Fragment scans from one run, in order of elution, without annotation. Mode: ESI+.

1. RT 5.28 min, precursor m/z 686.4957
<peaks>
86.0571  4,
117.0886  5,
123.0606  4,
133.0355  5,
180.8338  4,
272.2789  100,
272.3275  6,
273.2814  20,
343.2105  4,
437.1885  15,
438.1936  6
</peaks>

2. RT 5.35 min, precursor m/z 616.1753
<peaks>
104.0751  14,
109.0694  12,
129.0251  17,
143.9541  13,
192.9989  13,
203.0903  14,
214.1130  16,
220.0741  14,
242.0723  13,
264.2509  15,
338.2747  16,
437.1848  18,
439.2019  16,
557.1633  29,
557.5566  13,
559.1795  24,
614.1786  18,
616.1724  100
</peaks>

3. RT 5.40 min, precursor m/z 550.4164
<peaks>
71.9233  15,
79.9502  11,
104.0754  11,
106.0830  14,
121.0681  12,
128.9597  11,
142.1278  11,
145.9650  12,
154.0937  11,
163.9819  12,
177.0810  12,
284.2788  13,
376.3813  100,
377.3839  51,
394.3930  45,
396.3966  15,
437.1808  18,
548.4011  12
</peaks>

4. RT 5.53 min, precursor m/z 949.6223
<peaks>
71.9806  4,
104.0738  5,
184.0527  16,
282.8290  4,
288.7947  4,
426.7057  5,
454.2838  12,
478.3267  7,
496.3318  100,
497.3373  23,
498.2530  10,
499.2543  5,
518.3149  18,
519.3181  5,
534.2794  5,
621.2957  6,
631.1727  5,
756.5554  5
</peaks>

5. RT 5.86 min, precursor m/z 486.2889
<peaks>
89.0361  14,
98.9490  16,
104.0731  30,
105.0757  18,
119.0527  15,
176.9688  87,
183.0629  14,
194.9795  22,
210.0798  13,
256.2365  16,
257.2338  14,
292.2820  14,
313.2642  41,
314.2638  20,
328.0821  14,
342.3016  13,
443.2463  100,
444.2485  36
</peaks>

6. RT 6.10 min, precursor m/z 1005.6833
<peaks>
104.0716  10,
184.0470  7,
341.2917  5,
464.3056  4,
482.3163  18,
483.3167  4,
524.3660  100,
525.3663  33,
526.3693  5,
546.3487  4
</peaks>

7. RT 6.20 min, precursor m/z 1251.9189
<peaks>
184.0502  50,
466.3222  32,
467.3276  15,
510.3877  15,
511.3867  11,
524.3671  17,
550.3787  13,
760.5813  72,
761.5879  28,
762.6078  12,
781.5720  14,
782.5600  20,
784.5833  26,
786.5988  100,
787.6026  62,
788.5481  12,
788.6029  31,
808.5895  14
</peaks>

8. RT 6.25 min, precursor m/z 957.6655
<peaks>
141.9987  13,
294.3033  11,
338.3283  15,
339.3306  11,
466.3215  94,
467.3256  24,
468.3273  8,
474.3247  10,
488.3017  12,
490.3129  9,
491.3189  9,
492.3381  100,
492.4179  12,
493.3426  20,
494.3556  13,
532.3599  17,
532.4005  12,
562.3074  12
</peaks>

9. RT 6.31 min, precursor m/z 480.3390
<peaks>
97.0625  4,
107.0561  5,
113.1060  5,
140.9699  5,
141.9999  8,
256.2781  5,
262.7732  5,
274.8457  5,
280.1078  5,
308.3192  100,
309.3223  38,
310.3228  12,
326.3284  29,
327.3323  10,
406.3051  13,
407.3030  5,
462.3206  7,
477.3174  8
</peaks>

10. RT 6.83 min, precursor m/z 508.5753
<peaks>
100.0831  5,
119.0136  5,
132.0512  4,
174.1044  6,
187.0763  5,
192.1492  6,
202.0985  11,
248.1102  11,
248.1386  5,
256.2520  6,
266.1228  7,
391.2276  5,
470.1676  5,
492.5274  7,
492.5892  4,
496.9447  5,
506.3393  6,
508.5738  100
</peaks>

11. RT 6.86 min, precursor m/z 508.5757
<peaks>
98.9524  7,
119.0506  6,
124.0549  10,
125.0517  8,
159.1048  6,
200.0616  8,
248.1125  9,
256.3162  7,
266.1243  8,
270.3004  9,
284.2756  6,
299.2980  7,
303.1555  6,
336.3538  6,
425.2252  6,
500.1007  7,
506.5549  7,
508.5746  100
</peaks>

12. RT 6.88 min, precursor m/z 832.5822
<peaks>
146.9537  31,
184.0505  100,
185.0532  23,
361.2663  7,
627.5438  9,
629.5522  12,
648.5028  10,
649.5095  13,
650.5132  8,
651.5259  31,
652.5275  8,
771.4977  8,
773.5037  29,
774.5084  15,
775.5294  23,
776.5306  17,
830.5795  7,
832.5807  36
</peaks>

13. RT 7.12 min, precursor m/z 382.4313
<peaks>
111.0136  8,
111.0555  6,
124.0531  6,
130.1289  9,
131.1320  7,
178.0800  7,
181.0800  5,
198.1596  6,
270.2965  4,
282.2982  6,
306.0981  5,
316.3811  4,
317.2728  6,
323.1318  6,
324.3194  6,
338.1801  10,
356.0985  4,
382.4312  100
</peaks>

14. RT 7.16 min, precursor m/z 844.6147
<peaks>
86.0553  10,
103.0431  9,
113.0616  8,
146.9560  11,
184.0501  100,
301.1790  9,
421.3548  13,
447.3734  16,
661.5384  12,
662.5659  11,
783.5154  11,
784.5650  8,
784.5750  9,
785.5479  19,
786.5272  10,
841.5577  10,
842.5986  15,
844.6123  28
</peaks>

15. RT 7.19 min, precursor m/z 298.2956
<peaks>
67.9171  10,
102.0575  13,
113.1058  7,
117.0413  11,
130.0934  8,
142.0353  11,
158.1255  10,
186.1609  10,
195.0705  7,
212.0872  7,
215.0829  8,
226.0901  13,
226.1230  10,
237.0902  11,
257.0903  9,
257.1282  10,
296.2206  14,
298.2956  100
</peaks>

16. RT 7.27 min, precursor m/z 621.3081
<peaks>
215.1238  29,
216.1276  12,
223.0326  72,
224.0389  19,
241.1751  12,
267.0952  11,
271.1912  41,
279.0991  90,
280.1002  15,
297.1112  15,
335.1655  32,
397.0491  20,
453.1151  50,
454.1160  12,
509.1795  100,
510.1821  37,
565.2399  17,
621.3080  29
</peaks>

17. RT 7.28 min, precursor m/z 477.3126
<peaks>
62.0219  28,
111.0828  34,
135.0178  28,
154.0298  28,
171.0474  32,
177.1209  29,
233.1354  45,
242.2720  31,
250.9970  28,
251.0305  42,
252.0292  29,
305.1563  49,
307.0908  48,
307.1356  28,
347.1696  45,
365.1853  29,
417.2909  60,
477.3080  100
</peaks>

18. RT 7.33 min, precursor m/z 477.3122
<peaks>
101.0324  24,
113.0298  26,
125.0473  21,
153.0301  45,
171.0392  35,
189.0497  21,
211.0897  22,
233.1357  23,
242.2767  22,
251.0303  100,
251.2174  21,
307.0969  47,
308.0993  26,
363.1614  27,
364.1605  50,
365.1841  30,
474.3421  24,
477.3139  73
</peaks>

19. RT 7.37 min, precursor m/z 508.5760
<peaks>
121.0770  5,
186.9352  4,
228.2120  4,
234.2021  6,
236.2163  6,
262.2360  16,
271.3076  4,
282.2977  8,
285.2757  4,
286.2940  4,
316.9049  4,
343.1669  4,
376.7142  4,
394.3960  4,
464.7227  4,
490.2366  4,
506.5657  4,
508.5764  100
</peaks>

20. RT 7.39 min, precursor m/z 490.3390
<peaks>
249.0514  17,
270.3019  4,
305.1175  46,
306.1202  12,
361.1820  100,
362.1844  30,
417.2462  35,
418.2501  14,
473.3094  10,
474.3132  7
</peaks>

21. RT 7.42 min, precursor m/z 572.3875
<peaks>
124.0463  16,
133.0561  39,
176.9678  23,
177.0868  41,
202.1014  21,
203.1009  42,
220.1164  28,
221.1122  24,
248.1096  34,
249.1322  17,
266.1242  43,
270.2620  41,
348.1314  19,
400.2340  30,
460.2599  37,
461.2585  30,
512.3670  33,
572.3857  100
</peaks>

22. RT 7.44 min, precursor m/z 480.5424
<peaks>
121.0701  6,
128.0399  5,
167.0795  6,
176.0865  11,
191.9341  8,
194.0968  10,
222.0926  10,
224.1659  6,
240.1038  9,
242.2680  6,
254.0862  6,
254.2764  7,
282.3069  6,
308.2787  6,
354.9732  7,
364.3912  6,
411.3282  6,
480.5421  100
</peaks>

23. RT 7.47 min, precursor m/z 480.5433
<peaks>
135.0915  11,
136.0221  12,
149.0707  14,
166.0687  9,
166.1016  9,
194.0942  11,
212.1135  16,
240.1009  11,
246.0542  13,
254.2705  10,
268.2812  9,
282.2967  14,
284.2823  11,
331.3997  9,
337.2520  9,
356.4398  12,
387.0591  10,
480.5437  100
</peaks>

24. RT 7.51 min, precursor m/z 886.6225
<peaks>
146.9638  14,
153.1008  12,
184.0511  26,
224.1147  12,
225.1110  18,
226.0223  12,
226.9381  11,
227.1080  20,
228.1038  12,
341.2909  17,
627.5318  14,
628.5450  12,
658.6505  12,
755.5130  11,
757.5016  12,
839.0170  12,
884.6078  100,
886.6202  99
</peaks>

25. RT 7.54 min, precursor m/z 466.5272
<peaks>
110.0624  8,
123.0807  9,
135.0870  9,
139.0491  9,
170.0693  10,
177.1157  7,
214.2299  9,
226.2313  7,
240.0694  8,
240.2512  8,
242.2027  7,
243.8919  7,
378.8279  9,
399.0963  9,
450.5007  9,
464.4400  13,
464.5167  10,
466.5286  100
</peaks>

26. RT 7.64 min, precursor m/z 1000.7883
<peaks>
337.0935  14,
338.0961  5,
551.3203  17,
552.3305  4,
607.3878  39,
608.3905  12,
609.4010  5,
663.4507  100,
664.4545  49,
665.4556  14
</peaks>

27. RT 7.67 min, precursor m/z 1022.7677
<peaks>
365.1283  5,
663.4593  4,
685.4321  100,
686.4373  49,
687.4359  12,
703.4561  4
</peaks>

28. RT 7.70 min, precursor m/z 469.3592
<peaks>
110.0373  9,
151.0704  12,
202.9998  10,
212.1656  9,
215.2318  13,
242.2673  10,
254.2673  9,
270.2441  11,
290.0668  9,
345.2098  9,
365.9646  11,
404.0556  10,
438.9857  9,
450.6623  15,
456.5602  16,
466.5320  100,
467.5292  57,
469.3595  25
</peaks>

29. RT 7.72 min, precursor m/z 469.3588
<peaks>
154.9787  10,
163.0260  11,
182.9496  15,
187.0981  12,
209.0984  12,
243.2649  11,
244.2830  12,
245.0760  12,
254.1691  14,
270.2956  18,
287.1521  10,
294.2942  10,
303.2940  11,
435.4897  15,
449.2412  14,
466.5282  100,
467.5321  63,
469.3596  44
</peaks>

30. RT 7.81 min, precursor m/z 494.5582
<peaks>
104.0741  8,
173.0115  7,
190.8752  7,
236.2216  8,
238.2334  12,
246.9592  9,
250.2347  10,
298.1398  7,
314.3260  7,
322.3029  8,
325.0103  9,
328.9611  7,
358.9022  10,
373.0069  7,
373.9713  7,
426.4103  7,
448.3480  9,
494.5598  100
</peaks>

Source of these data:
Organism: Homo sapiens
Instrument: maXis
Sample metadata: method: C18 reversed-phase, positive ESI, maXis qTOF; material: sputum
Study: Cross Sectional CF Sputum Samples
Keywords: cystic fibrosis, sputum
Repository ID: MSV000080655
